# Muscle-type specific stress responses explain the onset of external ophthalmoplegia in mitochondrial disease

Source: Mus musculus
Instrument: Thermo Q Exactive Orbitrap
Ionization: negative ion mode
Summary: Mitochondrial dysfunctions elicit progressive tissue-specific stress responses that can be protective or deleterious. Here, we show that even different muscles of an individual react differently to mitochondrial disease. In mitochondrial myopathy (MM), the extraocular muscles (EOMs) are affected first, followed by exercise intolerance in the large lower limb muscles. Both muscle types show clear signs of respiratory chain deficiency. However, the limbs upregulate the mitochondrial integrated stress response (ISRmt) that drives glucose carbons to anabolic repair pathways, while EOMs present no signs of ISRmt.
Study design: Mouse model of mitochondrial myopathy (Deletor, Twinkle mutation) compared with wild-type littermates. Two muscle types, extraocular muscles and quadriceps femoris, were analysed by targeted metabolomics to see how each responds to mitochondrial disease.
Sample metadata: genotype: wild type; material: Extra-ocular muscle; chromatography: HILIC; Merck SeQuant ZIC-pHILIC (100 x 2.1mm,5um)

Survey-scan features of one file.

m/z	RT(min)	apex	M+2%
284.268	10.02	9.3e5	-
217.048	10.02	6.9e5	-
211.001	10.02	4.9e5	-
149.023	10.02	3.0e5	-
89.024	10.02	3.0e5	-
60.997	10.04	2.0e6	-
299.054	10.04	8.1e5	-
60.022	10.04	2.4e5	-
60.981	10.05	4.9e6	-
195.051	10.05	2.3e6	-
240.112	10.05	3.6e5	-
479.237	10.07	7.5e5	-
397.159	10.07	4.9e5	-
185.082	10.07	3.6e5	-
168.078	10.07	3.0e5	-
181.072	10.09	1.7e6	-
159.066	10.09	8.4e5	-
60.986	10.09	5.3e5	-
203.093	10.09	3.6e5	-
60.981	10.11	2.1e6	-
157.037	10.11	1.7e6	-
60.988	10.11	1.5e6	-
213.078	10.11	2.6e5	-
173.009	10.11	2.4e5	-
86.025	10.11	1.9e5	-
300.130	10.13	3.7e5	-
187.061	10.13	3.0e5	-
165.040	10.17	2.5e6	-
192.023	10.17	2.5e5	-
364.130	10.19	2.0e5	-
72.009	10.21	5.2e5	-
103.015	10.21	2.1e5	-
282.051	10.21	2.0e5	-
189.077	10.23	2.9e5	-
307.115	10.23	2.7e5	-
199.170	10.23	1.9e5	-
94.981	10.25	1.1e6	-
73.030	10.27	1.8e5	-
165.019	10.29	2.9e6	-
74.025	10.29	2.1e5	-
123.902	10.29	1.9e5	-
79.957	10.31	1.3e6	-
60.021	10.31	2.7e5	-
61.006	10.35	3.7e6	-
60.022	10.35	2.0e5	-
79.957	10.39	2.9e6	-
375.040	10.40	4.1e5	-
69.343	10.42	2.6e5	-
124.002	10.44	3.3e6	-
124.044	10.44	2.8e6	-
123.970	10.44	1.9e6	-
93.973	10.44	1.3e6	-
124.001	10.44	1.3e6	-
79.957	10.46	4.2e6	-
721.102	10.46	8.8e5	-
376.032	10.46	4.7e5	-
61.031	10.46	2.4e5	-
374.037	10.48	3.7e6	-
749.086	10.48	3.0e6	28
318.096	10.48	2.3e6	-
61.006	10.48	1.6e6	-
596.086	10.48	1.5e6	-
130.087	10.48	7.4e5	-
55.452	10.48	5.8e5	-
134.047	10.48	5.4e5	-
87.045	10.48	2.0e5	-
125.007	10.50	4.5e6	-
93.973	10.50	1.7e6	-
793.074	10.50	1.2e6	38
811.591	10.50	6.0e5	-
111.948	10.50	2.1e5	-
543.041	10.52	4.4e6	20
668.057	10.52	2.8e6	23
125.963	10.52	2.0e6	-
60.998	10.52	1.5e6	-
171.006	10.52	1.4e6	-
506.125	10.52	9.0e5	-
250.020	10.52	8.2e5	-
631.142	10.52	6.7e5	-
124.003	10.54	3.7e6	-
83.495	10.54	3.1e6	-
123.971	10.54	2.7e6	-
381.111	10.54	2.6e6	-
124.045	10.54	2.3e6	-
125.005	10.54	2.2e6	-
418.027	10.54	2.2e6	-
293.012	10.54	1.2e6	-
127.007	10.54	7.4e5	-
123.998	10.54	6.3e5	-
124.021	10.54	5.8e5	-
252.021	10.54	4.7e5	-
176.028	10.54	4.4e5	-
420.022	10.54	4.3e5	-
115.077	10.54	3.9e5	-
248.917	10.54	3.5e5	-
249.128	10.54	3.5e5	-
124.004	10.56	3.7e6	-
300.040	10.56	1.6e6	-
251.026	10.56	8.8e5	-
123.000	10.56	5.8e5	-
